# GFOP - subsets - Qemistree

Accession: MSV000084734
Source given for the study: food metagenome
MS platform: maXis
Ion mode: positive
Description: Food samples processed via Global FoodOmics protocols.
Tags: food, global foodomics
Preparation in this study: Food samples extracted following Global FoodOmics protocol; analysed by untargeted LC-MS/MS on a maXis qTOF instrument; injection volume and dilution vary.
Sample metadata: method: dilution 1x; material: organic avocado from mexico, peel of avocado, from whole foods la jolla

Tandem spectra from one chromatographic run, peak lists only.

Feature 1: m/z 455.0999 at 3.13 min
{139.0387 (100) | 347.0445 (23) | 244.0687 (13) | 329.0320 (10) | 123.0452 (10) | 288.0570 (8) | 140.0422 (8) | 290.0645 (8) | 160.9913 (7) | 365.0518 (7)}

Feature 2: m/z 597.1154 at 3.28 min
{123.0448 (100) | 247.0609 (51) | 139.0391 (50) | 135.0438 (35) | 245.0466 (35) | 163.0396 (31) | 274.0436 (30) | 124.0464 (28) | 291.0493 (28) | 287.0548 (25)}

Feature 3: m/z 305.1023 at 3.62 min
{303.0503 (100) | 153.0184 (16) | 229.0479 (14) | 285.0395 (11) | 139.0397 (10) | 137.0244 (9) | 257.0442 (7) | 165.0197 (5) | 274.0485 (5) | 137.0602 (4)}

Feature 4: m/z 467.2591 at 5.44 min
{379.1736 (100) | 380.1746 (19) | 293.1318 (13) | 467.2615 (10) | 277.1408 (7) | 383.2011 (7) | 465.2404 (6) | 365.2312 (6)}

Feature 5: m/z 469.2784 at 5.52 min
{295.1521 (100) | 195.0619 (26) | 182.0562 (22) | 296.1561 (12) | 379.1683 (10) | 383.2040 (10) | 334.1748 (9) | 469.2753 (8) | 351.1780 (8) | 165.0523 (8)}

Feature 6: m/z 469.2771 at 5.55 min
{195.0626 (100) | 182.0552 (73) | 381.1887 (57) | 295.1515 (56) | 469.2746 (42) | 214.0441 (29) | 165.0510 (23) | 196.0694 (22) | 125.0205 (21) | 351.1741 (15)}

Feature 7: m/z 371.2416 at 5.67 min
{371.2408 (100) | 329.1943 (12) | 139.0391 (2) | 355.9510 (2)}

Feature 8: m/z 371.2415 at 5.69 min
{371.2407 (100) | 329.1950 (17) | 297.4884 (4)}

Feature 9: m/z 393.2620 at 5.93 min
{393.2619 (100) | 333.2399 (15) | 137.0972 (4)}

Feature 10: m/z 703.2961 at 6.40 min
{703.2975 (100) | 658.2618 (18) | 659.2638 (12) | 657.2532 (12) | 685.2905 (10) | 686.2878 (6) | 660.2613 (5) | 557.1955 (3) | 630.2306 (2) | 687.2983 (2)}

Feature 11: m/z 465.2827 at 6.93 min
{465.2824 (100) | 363.2517 (12) | 387.2534 (9) | 405.2637 (5) | 463.2934 (4) | 364.2487 (3) | 433.2540 (3)}

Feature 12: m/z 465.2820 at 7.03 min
{465.2847 (100) | 463.3051 (17) | 363.2533 (13) | 405.2623 (10) | 364.2570 (9) | 336.2610 (8) | 387.2535 (8) | 407.2821 (8) | 377.1849 (6) | 388.2563 (6)}
